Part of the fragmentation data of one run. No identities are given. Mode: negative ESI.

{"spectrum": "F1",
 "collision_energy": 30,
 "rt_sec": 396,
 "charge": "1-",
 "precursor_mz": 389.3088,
 "peak_list": [[59.0138,100],[99.0451,8],[113.0613,7],[385.4471,5]]}

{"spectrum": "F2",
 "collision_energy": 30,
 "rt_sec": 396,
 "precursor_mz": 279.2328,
 "peak_list": [[122.7110,7],[279.2332,100]]}

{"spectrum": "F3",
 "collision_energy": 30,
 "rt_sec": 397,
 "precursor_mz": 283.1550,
 "peak_list": [[283.1974,1],[283.2642,100],[283.3470,1]]}

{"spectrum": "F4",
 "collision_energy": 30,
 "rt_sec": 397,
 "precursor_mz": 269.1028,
 "peak_list": [[269.1438,10],[269.1756,43],[269.2127,100],[269.2490,96]]}

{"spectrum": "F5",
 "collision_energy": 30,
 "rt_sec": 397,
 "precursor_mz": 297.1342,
 "peak_list": [[57.0347,100]]}

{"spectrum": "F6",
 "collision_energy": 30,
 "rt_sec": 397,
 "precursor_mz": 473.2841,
 "peak_list": [[59.0140,34],[59.0172,7],[65.0415,8],[78.0403,7],[225.0328,7],[273.2887,6],[473.2831,100]]}

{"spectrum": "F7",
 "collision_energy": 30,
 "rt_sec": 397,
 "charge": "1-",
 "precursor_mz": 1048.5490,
 "peak_list": [[141.0170,100],[403.1646,6]]}

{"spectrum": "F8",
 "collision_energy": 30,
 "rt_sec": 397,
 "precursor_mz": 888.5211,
 "peak_list": [[295.2677,62],[301.2179,60],[302.2222,100],[303.2228,57],[393.2076,38],[457.8995,39],[598.0175,45],[814.5206,40],[856.9114,37],[869.5696,39]]}

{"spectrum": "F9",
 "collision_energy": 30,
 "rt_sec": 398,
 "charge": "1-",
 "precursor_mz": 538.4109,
 "peak_list": [[99.0086,100]]}

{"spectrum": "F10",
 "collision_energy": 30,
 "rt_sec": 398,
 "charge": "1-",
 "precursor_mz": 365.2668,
 "peak_list": [[59.0137,8],[109.0820,6],[283.2639,100],[365.2669,21]]}

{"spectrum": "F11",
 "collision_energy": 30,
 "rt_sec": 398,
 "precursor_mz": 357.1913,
 "peak_list": [[57.0348,33],[59.0138,100],[87.0087,74],[312.9221,32],[357.1894,72]]}

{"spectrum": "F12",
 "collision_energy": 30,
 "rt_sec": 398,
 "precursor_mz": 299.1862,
 "peak_list": [[59.0137,83],[87.0088,73],[217.0031,66],[257.3115,43],[299.1882,100]]}

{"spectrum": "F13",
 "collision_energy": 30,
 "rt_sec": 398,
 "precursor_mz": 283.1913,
 "peak_list": [[283.1974,1],[283.2642,100],[283.3467,1]]}

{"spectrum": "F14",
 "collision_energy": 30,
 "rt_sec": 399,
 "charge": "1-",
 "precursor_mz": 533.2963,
 "peak_list": [[59.0137,100],[97.0661,54],[113.0603,61],[147.0586,59],[172.7974,53]]}

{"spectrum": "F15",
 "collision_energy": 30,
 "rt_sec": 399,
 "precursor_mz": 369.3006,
 "peak_list": [[59.0138,56],[117.1159,35],[161.1360,30],[179.7952,38],[369.3035,100]]}

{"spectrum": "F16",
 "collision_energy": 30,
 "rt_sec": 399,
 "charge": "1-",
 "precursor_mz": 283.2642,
 "peak_list": [[283.1974,1],[283.2642,100],[283.3296,1],[283.3467,1]]}

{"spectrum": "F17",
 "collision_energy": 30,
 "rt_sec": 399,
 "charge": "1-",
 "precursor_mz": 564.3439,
 "peak_list": [[61.9880,1],[62.7054,6],[63.9747,1],[564.3444,100]]}

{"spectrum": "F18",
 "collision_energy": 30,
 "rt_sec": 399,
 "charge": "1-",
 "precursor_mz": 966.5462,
 "peak_list": [[141.0168,100],[301.2172,6]]}

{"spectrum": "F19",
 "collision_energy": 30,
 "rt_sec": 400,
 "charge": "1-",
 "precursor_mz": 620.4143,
 "peak_list": [[99.0085,100],[181.0114,16],[282.1696,6],[620.4136,18]]}

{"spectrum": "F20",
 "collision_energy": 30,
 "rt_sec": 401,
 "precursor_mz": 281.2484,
 "peak_list": [[237.1856,1],[281.2487,100]]}

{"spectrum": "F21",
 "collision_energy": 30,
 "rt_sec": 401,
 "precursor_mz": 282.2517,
 "peak_list": [[58.6678,7],[59.6916,6],[64.7335,6],[90.4713,6],[92.9862,6],[106.9675,6],[196.4059,7],[210.4799,7],[282.2522,100]]}

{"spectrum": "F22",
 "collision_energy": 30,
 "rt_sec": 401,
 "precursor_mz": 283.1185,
 "peak_list": [[282.2518,1],[283.1976,1],[283.2643,100],[283.3471,1]]}

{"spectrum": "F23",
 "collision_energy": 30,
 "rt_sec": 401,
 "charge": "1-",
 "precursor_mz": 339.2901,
 "peak_list": [[57.3536,12],[68.7755,12],[74.2776,13],[106.1312,13],[112.4386,12],[136.2819,13],[170.6799,12],[339.2852,100]]}

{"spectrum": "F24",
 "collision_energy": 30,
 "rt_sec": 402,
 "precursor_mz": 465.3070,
 "peak_list": [[59.0138,100],[61.9884,41],[325.6607,33]]}

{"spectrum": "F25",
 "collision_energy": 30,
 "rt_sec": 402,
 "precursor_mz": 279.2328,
 "peak_list": [[60.4007,10],[105.4434,7],[189.7531,8],[279.2326,100]]}

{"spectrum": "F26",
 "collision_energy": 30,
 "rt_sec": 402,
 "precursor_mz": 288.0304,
 "peak_list": [[59.0138,100],[185.9624,5],[203.9729,11],[227.9735,12]]}

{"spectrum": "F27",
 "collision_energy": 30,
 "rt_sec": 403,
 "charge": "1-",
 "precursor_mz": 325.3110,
 "peak_list": [[128.9868,12],[215.7686,13],[325.3132,100]]}

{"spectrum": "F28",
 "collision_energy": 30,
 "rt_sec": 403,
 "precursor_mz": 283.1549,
 "peak_list": [[283.1983,1],[283.2642,100]]}

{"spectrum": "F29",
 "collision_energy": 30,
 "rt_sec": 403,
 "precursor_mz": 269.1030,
 "peak_list": [[143.0722,100]]}

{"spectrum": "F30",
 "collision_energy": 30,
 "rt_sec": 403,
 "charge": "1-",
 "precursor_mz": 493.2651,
 "peak_list": [[59.0139,100],[61.9886,82],[92.1227,53],[97.0666,63],[306.3493,53]]}

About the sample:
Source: Caenorhabditis elegans
Instrument: Thermo Orbitrap ID-X Tribrid
This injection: time: day 1 adult; method: negative mode lipidomics, C18; medium: NGM plates with OP50, 51 mM NaCl; genotype: osm-8(dr170) mutant; material: whole worms (day 1 adults); chromatography: Reversed phase; Thermo Accucore Vanquish C18+ UHPLC (100 x 2.1mm, 1.5um)
Data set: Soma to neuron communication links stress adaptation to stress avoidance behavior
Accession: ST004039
